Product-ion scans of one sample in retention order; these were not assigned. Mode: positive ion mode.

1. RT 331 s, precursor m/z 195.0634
195.0640 (1.000)
151.0699 (0.140)
172.0335 (0.116)
141.9771 (0.103)
125.0445 (0.096)
149.1316 (0.096)
107.0760 (0.090)
163.0445 (0.083)
118.8871 (0.080)
172.9501 (0.076)
89.0599 (0.063)
135.0437 (0.063)
146.0299 (0.060)
116.9409 (0.050)

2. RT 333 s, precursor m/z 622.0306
622.0313 (1.000)
206.9771 (0.107)
558.0079 (0.096)
168.1026 (0.077)
186.9643 (0.075)
411.2563 (0.075)
115.0528 (0.070)
572.6648 (0.070)
133.0820 (0.068)
311.1919 (0.068)
337.1223 (0.068)
151.0944 (0.066)
271.9289 (0.066)
377.1001 (0.064)
413.2363 (0.064)
263.1181 (0.062)
290.9266 (0.062)
312.0931 (0.062)
329.0017 (0.060)
613.3464 (0.060)
159.1112 (0.058)
340.1339 (0.058)
246.9245 (0.055)
543.1919 (0.055)
307.9595 (0.053)
347.1339 (0.053)
489.7382 (0.053)
177.0872 (0.051)
238.9370 (0.051)
261.1206 (0.051)
266.1972 (0.051)
305.2101 (0.051)
334.1506 (0.051)
393.9662 (0.051)
265.9596 (0.049)
327.1737 (0.049)

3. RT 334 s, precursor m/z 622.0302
622.0276 (1.000)
247.9338 (0.160)
540.0023 (0.132)
191.1016 (0.099)
199.1352 (0.088)
287.9447 (0.080)
187.1025 (0.074)
244.1216 (0.071)
258.1458 (0.069)
293.1816 (0.067)
323.1876 (0.065)
453.2843 (0.065)
227.1270 (0.063)
293.0357 (0.063)
221.1379 (0.061)
301.1119 (0.061)
530.1334 (0.061)
229.0814 (0.059)
404.1729 (0.057)
619.2786 (0.057)
620.2699 (0.057)
125.0313 (0.055)
227.8987 (0.055)
557.7095 (0.055)
201.9594 (0.053)
360.2279 (0.053)
441.0697 (0.053)
96.0468 (0.052)
133.0858 (0.052)
165.0213 (0.052)
119.0826 (0.050)
327.0769 (0.050)
391.1188 (0.050)
477.9969 (0.050)
434.9508 (0.048)
480.2157 (0.048)

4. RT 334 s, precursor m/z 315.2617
212.2010 (1.000)
111.0945 (0.154)
281.1329 (0.142)
165.0703 (0.108)
207.0289 (0.104)
241.9121 (0.104)
254.1695 (0.104)
221.1485 (0.096)
119.0863 (0.092)
268.1177 (0.092)
173.0620 (0.088)
177.0907 (0.088)
315.2591 (0.088)
249.0586 (0.083)
250.1048 (0.083)
154.0992 (0.079)
165.9915 (0.079)
179.0851 (0.079)
197.1277 (0.079)
213.2096 (0.079)
217.0602 (0.075)
232.0891 (0.075)
157.0649 (0.071)
172.9014 (0.071)
189.0863 (0.071)
223.0071 (0.067)
136.1186 (0.062)
205.1635 (0.062)
255.1864 (0.062)
198.1378 (0.058)
292.8271 (0.050)

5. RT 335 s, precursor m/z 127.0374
127.0369 (1.000)
84.9567 (0.071)

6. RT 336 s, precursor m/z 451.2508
359.2006 (1.000)
283.1494 (0.958)
207.0971 (0.744)
177.0892 (0.361)
267.1220 (0.358)
345.0642 (0.202)
253.1427 (0.166)
391.1034 (0.145)
178.0916 (0.135)
189.1126 (0.120)
215.1124 (0.120)
284.1253 (0.111)
324.6877 (0.105)
343.1638 (0.105)
360.2065 (0.105)
449.1527 (0.105)
433.1243 (0.102)
133.0834 (0.096)
284.1565 (0.096)
314.0791 (0.093)
168.1066 (0.087)
418.2651 (0.087)
157.0648 (0.084)
183.1176 (0.084)
392.2272 (0.084)
449.2435 (0.084)
263.1754 (0.081)
387.1254 (0.081)
153.1694 (0.078)
386.1229 (0.078)
404.0905 (0.078)
409.1090 (0.078)
432.7283 (0.078)
178.1133 (0.075)
419.9474 (0.075)
425.2123 (0.075)

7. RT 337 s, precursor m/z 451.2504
207.0980 (1.000)
283.1511 (0.995)
177.0868 (0.944)
359.2029 (0.563)
133.0816 (0.437)
329.1917 (0.391)
177.1152 (0.298)
377.2150 (0.274)
124.0790 (0.265)
284.1538 (0.205)
255.1409 (0.195)
334.1660 (0.191)
89.0571 (0.186)
372.1977 (0.186)
81.0694 (0.181)
360.2143 (0.181)
431.1620 (0.172)
316.1194 (0.158)
422.2402 (0.158)
426.5193 (0.153)
363.1323 (0.149)
183.0603 (0.144)
364.7447 (0.144)
420.9398 (0.144)
285.1445 (0.135)
441.1086 (0.135)
426.1582 (0.130)
178.0880 (0.126)
300.8533 (0.126)
343.1791 (0.126)
440.5087 (0.126)
188.1056 (0.121)
375.1538 (0.121)
397.1901 (0.116)
237.0880 (0.112)
238.9283 (0.112)

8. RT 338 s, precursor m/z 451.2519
359.2031 (1.000)
207.0989 (0.665)
283.1509 (0.542)
177.0855 (0.491)
360.2079 (0.189)
207.0803 (0.177)
377.2188 (0.162)
208.0928 (0.159)
253.1369 (0.137)
89.0592 (0.128)
187.0740 (0.116)
378.8630 (0.116)
124.0801 (0.110)
173.1210 (0.107)
284.1498 (0.107)
407.2205 (0.107)
329.1941 (0.104)
86.1037 (0.098)
144.0779 (0.094)
113.0582 (0.091)
426.1185 (0.091)
441.7126 (0.091)
449.2644 (0.091)
199.1256 (0.088)
409.2305 (0.088)
383.1259 (0.085)
195.0835 (0.082)
272.1918 (0.082)
178.0929 (0.079)
437.2498 (0.076)
255.0547 (0.073)
318.1617 (0.073)
449.1866 (0.073)
145.1507 (0.070)
293.1083 (0.070)
419.9120 (0.070)

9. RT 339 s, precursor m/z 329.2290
329.2308 (1.000)
327.0251 (0.111)
239.1446 (0.099)
170.0572 (0.094)
184.1215 (0.078)
311.1461 (0.078)
135.0071 (0.071)
246.9574 (0.071)
103.0449 (0.068)
181.0654 (0.068)
226.1747 (0.068)
320.1071 (0.068)
169.0856 (0.066)
220.0783 (0.066)
281.1679 (0.066)
288.1561 (0.066)
293.2242 (0.066)
312.1685 (0.063)
268.8098 (0.061)
129.0874 (0.058)
193.0059 (0.058)
327.2143 (0.058)
171.0899 (0.056)
225.0301 (0.056)
259.1393 (0.056)
313.1078 (0.053)
299.0060 (0.051)
135.9346 (0.048)
133.0613 (0.046)
151.0774 (0.046)
154.0918 (0.046)
293.0919 (0.046)
310.1682 (0.046)
327.2639 (0.046)
191.0319 (0.043)
273.8806 (0.043)

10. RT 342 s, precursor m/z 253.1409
253.1419 (1.000)
208.1720 (0.107)
181.0919 (0.084)
179.1049 (0.078)
119.0867 (0.068)
102.9695 (0.055)
235.0760 (0.055)
212.0515 (0.050)
249.0156 (0.050)
250.0922 (0.050)
230.0735 (0.047)
234.1651 (0.047)
247.9806 (0.047)
105.0317 (0.044)
170.0665 (0.044)
194.0430 (0.042)
203.9012 (0.042)
207.1117 (0.042)
217.1585 (0.042)
106.0350 (0.039)
175.1461 (0.034)

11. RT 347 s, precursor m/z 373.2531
373.2552 (1.000)
313.1753 (0.140)
166.0799 (0.122)
298.0907 (0.099)
371.2418 (0.096)
209.0802 (0.093)
275.1241 (0.087)
227.0435 (0.078)
303.0592 (0.076)
237.0892 (0.073)
252.0201 (0.073)
371.1101 (0.073)
157.0701 (0.067)
215.1573 (0.067)
331.1281 (0.058)
80.9465 (0.055)
195.0748 (0.055)
213.9033 (0.055)
252.9236 (0.052)
254.0243 (0.052)
355.1881 (0.052)
206.9937 (0.049)
239.0502 (0.049)
332.1714 (0.049)
330.3944 (0.047)
280.1161 (0.044)
341.1052 (0.044)
164.0415 (0.041)
297.1893 (0.041)
371.2734 (0.041)
360.9940 (0.038)

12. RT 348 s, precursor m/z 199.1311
111.0431 (1.000)
167.1067 (0.458)
199.1330 (0.150)
143.0712 (0.131)
139.0813 (0.059)
112.0455 (0.056)
83.0500 (0.054)
84.0519 (0.053)
181.1208 (0.053)
156.1453 (0.046)
101.0572 (0.045)
138.1001 (0.045)
176.9539 (0.043)
141.0537 (0.042)

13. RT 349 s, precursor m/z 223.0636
179.1576 (1.000)
83.0469 (0.879)
205.8785 (0.758)
159.0663 (0.697)
191.9977 (0.697)
210.0150 (0.697)
207.0295 (0.667)
164.9866 (0.606)
196.1319 (0.606)
184.9641 (0.576)
208.9984 (0.546)
178.0793 (0.515)
188.9807 (0.515)
203.9675 (0.364)

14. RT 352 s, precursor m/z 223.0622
223.0634 (1.000)
209.0095 (0.841)
105.0446 (0.435)
149.0524 (0.420)
105.0264 (0.406)
207.0327 (0.348)
121.0999 (0.304)
166.0835 (0.275)

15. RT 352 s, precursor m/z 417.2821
417.2832 (1.000)
415.2789 (0.144)
367.1058 (0.125)
367.1797 (0.086)
227.0876 (0.073)
201.0900 (0.071)
349.0986 (0.071)
310.1265 (0.068)
149.0598 (0.066)
281.1236 (0.066)
134.0359 (0.064)
407.1112 (0.064)
398.1895 (0.061)
179.1414 (0.059)
301.0727 (0.059)
335.1603 (0.059)
351.0982 (0.059)
114.0888 (0.056)
131.0464 (0.056)
214.1153 (0.056)
383.1237 (0.056)
397.1905 (0.051)
188.0672 (0.049)
357.1900 (0.049)
216.0569 (0.046)
157.0974 (0.044)
313.0728 (0.044)
325.0069 (0.044)
408.1552 (0.044)
166.1470 (0.042)
382.8922 (0.042)
391.0962 (0.039)
391.2455 (0.039)
411.9249 (0.039)
311.0514 (0.037)
333.1970 (0.037)

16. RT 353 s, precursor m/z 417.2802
417.2804 (1.000)
415.2740 (0.146)
412.4813 (0.130)
154.0841 (0.125)
372.1082 (0.088)
367.1079 (0.082)
415.2172 (0.080)
164.0706 (0.074)
359.1452 (0.074)
137.0946 (0.069)
266.2458 (0.069)
273.1382 (0.069)
326.1183 (0.069)
142.9358 (0.066)
160.9895 (0.066)
121.0231 (0.064)
194.0747 (0.064)
212.1564 (0.064)
270.1203 (0.064)
281.0596 (0.061)
355.9569 (0.061)
258.9212 (0.058)
398.3055 (0.058)
222.9746 (0.053)
327.0602 (0.053)
331.0890 (0.053)
406.7609 (0.053)
349.0991 (0.050)
390.1262 (0.050)
275.9826 (0.048)
211.0584 (0.045)
248.0764 (0.045)
274.0164 (0.045)
361.8955 (0.045)
219.0275 (0.042)
361.8757 (0.042)

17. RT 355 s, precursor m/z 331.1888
331.1913 (1.000)
172.0931 (0.168)
306.8723 (0.168)
203.1037 (0.165)
229.0871 (0.147)
304.2076 (0.143)
155.0873 (0.133)
251.1793 (0.125)
327.7857 (0.122)
164.1064 (0.115)
326.3847 (0.115)
171.0789 (0.111)
117.0738 (0.108)
175.0992 (0.108)
144.1140 (0.100)
301.1852 (0.100)
312.6902 (0.100)
315.2147 (0.100)
83.0858 (0.097)
129.0962 (0.097)
272.1607 (0.097)
274.0958 (0.097)
314.2100 (0.090)
325.2178 (0.090)
102.0544 (0.086)
189.0457 (0.086)
285.1485 (0.086)
230.0828 (0.082)
270.1492 (0.082)
185.1317 (0.079)
145.0632 (0.072)
205.0651 (0.072)
329.2116 (0.072)
105.0303 (0.068)
194.1234 (0.068)
197.1208 (0.068)

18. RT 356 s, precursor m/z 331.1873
331.1878 (1.000)
203.1044 (0.455)
308.7023 (0.176)
285.1476 (0.138)
204.1739 (0.121)
322.1312 (0.121)
227.1387 (0.114)
141.0673 (0.110)
259.2103 (0.107)
315.1797 (0.103)
196.1163 (0.100)
197.1276 (0.097)
269.1950 (0.097)
226.0149 (0.093)
298.1210 (0.090)
205.0850 (0.086)
104.9607 (0.083)
149.0506 (0.083)
188.0796 (0.083)
267.0997 (0.083)
109.0642 (0.079)
228.0550 (0.079)
233.1515 (0.079)
145.0652 (0.076)
243.0990 (0.076)
243.1494 (0.076)
316.9046 (0.072)
329.2346 (0.072)
206.0152 (0.069)
220.9758 (0.069)
129.0699 (0.065)
198.1293 (0.065)
229.0815 (0.065)
113.1272 (0.062)
204.0998 (0.062)
215.1042 (0.059)

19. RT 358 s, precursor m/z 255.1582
195.1379 (1.000)
255.1600 (0.938)
191.1427 (0.106)
139.0708 (0.103)
137.0887 (0.099)
199.0941 (0.071)
149.1277 (0.059)
172.0718 (0.048)
181.0083 (0.045)
152.1622 (0.044)
84.9522 (0.042)
117.0688 (0.042)
125.0966 (0.041)
151.1459 (0.041)
153.0905 (0.041)

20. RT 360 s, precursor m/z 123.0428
123.0444 (1.000)
99.0108 (0.116)
79.0530 (0.070)
97.0607 (0.070)

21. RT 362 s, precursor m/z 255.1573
255.1594 (1.000)
195.1370 (0.278)
191.1406 (0.157)
111.0834 (0.126)
139.0730 (0.106)
173.1026 (0.088)
196.1390 (0.086)
198.0968 (0.081)
105.0673 (0.078)
233.0740 (0.076)
228.1417 (0.073)
105.0318 (0.071)
237.0906 (0.068)
125.0605 (0.061)
107.0832 (0.058)
195.9926 (0.058)
226.2237 (0.058)
239.1100 (0.056)
181.0869 (0.053)
207.1045 (0.053)
232.0811 (0.053)
150.0358 (0.051)
230.8865 (0.051)
137.0923 (0.045)
123.0779 (0.043)
194.0419 (0.043)
196.1064 (0.043)
203.1441 (0.043)
115.0717 (0.033)

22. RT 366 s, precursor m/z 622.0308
622.0270 (1.000)
311.9493 (0.142)
600.9633 (0.127)
150.0511 (0.118)
471.2843 (0.095)
287.9495 (0.093)
415.9744 (0.087)
269.9436 (0.085)
194.1204 (0.080)
578.3630 (0.080)
357.2090 (0.078)
233.1564 (0.076)
199.1243 (0.072)
226.1275 (0.072)
475.9900 (0.070)
166.1146 (0.066)
298.1762 (0.066)
349.9495 (0.066)
547.3337 (0.066)
602.0172 (0.063)
168.0796 (0.061)
179.0737 (0.061)
500.2702 (0.061)
523.2957 (0.061)
215.0644 (0.059)
250.1720 (0.059)
330.0493 (0.059)
456.9908 (0.057)
531.4043 (0.055)
576.0074 (0.055)
611.2872 (0.055)
101.0343 (0.053)
229.9213 (0.053)
279.2079 (0.053)
331.9561 (0.053)
573.2429 (0.053)

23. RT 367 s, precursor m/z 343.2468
343.2434 (1.000)
324.1459 (0.180)
341.2100 (0.117)
163.0107 (0.101)
324.8865 (0.101)
159.0018 (0.082)
341.2356 (0.079)
247.0627 (0.076)
341.1526 (0.076)
293.1640 (0.073)
211.1012 (0.070)
226.0938 (0.070)
238.9805 (0.070)
341.2735 (0.066)
321.8548 (0.063)
222.1127 (0.060)
250.1772 (0.060)
341.1913 (0.060)
252.9404 (0.057)
307.1273 (0.054)
334.9267 (0.051)
183.1560 (0.041)
323.1601 (0.038)

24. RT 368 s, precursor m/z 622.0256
622.0262 (1.000)
517.3184 (0.111)
350.8090 (0.101)
256.1616 (0.099)
487.4218 (0.099)
547.5118 (0.099)
433.2960 (0.094)
185.1348 (0.090)
201.1528 (0.090)
287.9492 (0.085)
351.9531 (0.085)
301.8549 (0.083)
391.9775 (0.078)
133.0779 (0.076)
269.0594 (0.076)
330.9576 (0.073)
357.1663 (0.073)
143.0851 (0.068)
214.1099 (0.066)
248.9289 (0.066)
373.1365 (0.066)
396.0860 (0.066)
620.2161 (0.066)
311.1267 (0.064)
358.7242 (0.064)
443.2032 (0.064)
564.3309 (0.064)
564.7375 (0.064)
97.0630 (0.061)
151.1102 (0.061)
485.7114 (0.061)
123.0758 (0.059)
252.9237 (0.059)
272.9537 (0.057)
482.1581 (0.057)
539.9684 (0.057)

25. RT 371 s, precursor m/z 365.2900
365.2888 (1.000)
347.2734 (0.325)
195.1217 (0.268)
221.0586 (0.224)
97.1005 (0.195)
341.1098 (0.167)
203.1478 (0.150)
227.1233 (0.142)
332.6788 (0.134)
313.1071 (0.114)
253.0767 (0.110)
301.1176 (0.110)
250.0531 (0.106)
126.0200 (0.102)
178.1137 (0.102)
331.1154 (0.102)
352.1631 (0.102)
99.0402 (0.094)
112.1191 (0.094)
171.1626 (0.094)
197.1265 (0.094)
227.0816 (0.094)
233.1372 (0.094)
314.1039 (0.094)
363.1881 (0.094)
213.1887 (0.089)
84.0789 (0.085)
256.0613 (0.085)
258.2574 (0.085)
341.0545 (0.081)
197.0126 (0.077)
215.0756 (0.077)
153.1095 (0.073)
154.0870 (0.073)
308.7710 (0.073)
136.9263 (0.069)

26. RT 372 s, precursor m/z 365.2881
365.2912 (1.000)
133.0819 (0.326)
313.0946 (0.224)
83.0860 (0.218)
347.2767 (0.143)
89.0568 (0.136)
331.1313 (0.126)
363.2139 (0.126)
269.2265 (0.116)
159.0986 (0.109)
90.0600 (0.099)
345.1705 (0.095)
107.0671 (0.092)
289.1452 (0.088)
233.1405 (0.085)
251.0438 (0.085)
157.0841 (0.082)
177.1079 (0.082)
274.9953 (0.082)
348.1791 (0.078)
348.2162 (0.078)
185.0246 (0.071)
302.7742 (0.071)
155.1353 (0.068)
259.2165 (0.068)
269.1334 (0.068)
329.2776 (0.068)
363.1475 (0.068)
277.2590 (0.065)
290.1257 (0.065)
173.1180 (0.058)
261.1084 (0.058)
338.8507 (0.054)
347.1353 (0.051)
136.0532 (0.048)
272.1722 (0.044)

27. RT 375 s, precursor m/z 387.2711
387.2740 (1.000)
385.2565 (0.124)
385.2170 (0.082)
297.1683 (0.052)
267.0892 (0.046)
335.0460 (0.045)
272.0839 (0.043)
217.1268 (0.042)
259.0025 (0.042)
325.2233 (0.042)
344.2199 (0.040)
331.9065 (0.038)
185.0216 (0.036)
239.1248 (0.035)
333.2384 (0.035)
319.1241 (0.033)
360.0765 (0.033)
365.0720 (0.033)
270.9092 (0.032)
275.1927 (0.032)
283.2410 (0.032)
306.9482 (0.032)
187.0947 (0.030)
221.0794 (0.030)
225.0448 (0.030)
241.1404 (0.030)
251.1307 (0.030)
181.1184 (0.029)
345.1550 (0.029)
269.1494 (0.027)
317.1190 (0.027)
363.0989 (0.027)
211.0976 (0.026)
321.0068 (0.026)
333.1538 (0.026)
353.2126 (0.026)

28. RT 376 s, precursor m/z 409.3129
409.3188 (1.000)
89.0546 (0.309)
239.1438 (0.277)
366.1624 (0.191)
391.2983 (0.177)
363.1496 (0.155)
363.1072 (0.141)
331.1164 (0.136)
171.1057 (0.132)
341.6856 (0.132)
161.1360 (0.127)
278.2493 (0.123)
329.6951 (0.118)
188.1095 (0.109)
213.0788 (0.109)
265.0844 (0.105)
385.1751 (0.105)
349.0806 (0.095)
359.1624 (0.095)
379.1084 (0.091)
285.2024 (0.082)
313.1087 (0.082)
319.1862 (0.082)
227.0810 (0.077)
348.9489 (0.077)
368.8615 (0.077)
372.1877 (0.077)
219.0491 (0.073)
339.0421 (0.073)
372.2649 (0.068)
399.1297 (0.068)
293.8591 (0.059)
392.9613 (0.059)
109.1190 (0.055)
407.2970 (0.050)

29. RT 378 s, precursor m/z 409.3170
409.3174 (1.000)
133.0824 (0.117)
259.2266 (0.102)
391.3083 (0.093)
177.1069 (0.089)
147.0791 (0.061)
89.0544 (0.056)
361.1763 (0.054)
375.2781 (0.054)
154.0849 (0.050)
239.1364 (0.050)
205.0838 (0.048)
239.1609 (0.048)
384.1151 (0.048)
197.1310 (0.047)
389.1194 (0.045)
371.1932 (0.043)
161.0988 (0.041)
285.2455 (0.041)
303.2461 (0.041)
175.0357 (0.039)
280.9962 (0.039)
374.2751 (0.039)
407.3055 (0.039)
275.0898 (0.037)
392.0824 (0.035)
199.1209 (0.034)
246.1820 (0.034)
250.8004 (0.034)
356.9184 (0.034)
391.1204 (0.034)
407.1460 (0.032)
265.0785 (0.030)
395.2216 (0.030)
333.1958 (0.028)
309.1530 (0.024)

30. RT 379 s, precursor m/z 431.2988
431.2990 (1.000)
429.2823 (0.127)
363.1264 (0.111)
257.0755 (0.081)
345.1015 (0.072)
315.1283 (0.068)
258.0897 (0.063)
209.1089 (0.057)
367.6885 (0.057)
115.1084 (0.052)
207.0965 (0.052)
246.0691 (0.052)
262.1399 (0.048)
351.2003 (0.048)
125.0846 (0.046)
151.0764 (0.046)
237.1135 (0.046)
285.0713 (0.046)
311.0952 (0.046)
405.1137 (0.046)
335.6597 (0.044)
395.0909 (0.044)
273.0124 (0.041)
288.0012 (0.041)
117.0720 (0.039)
257.1463 (0.039)
368.1815 (0.039)
333.1695 (0.037)
411.1450 (0.035)
417.1131 (0.035)
371.2722 (0.033)
414.0431 (0.033)
185.0395 (0.031)
382.1244 (0.031)
131.0484 (0.028)
393.0493 (0.026)

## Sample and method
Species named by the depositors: Sediment community
Instrument: maXis
Extract: methanol
Method: maXis
Material: sediment extract
Project: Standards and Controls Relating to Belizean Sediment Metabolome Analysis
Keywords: Sediment metabolome
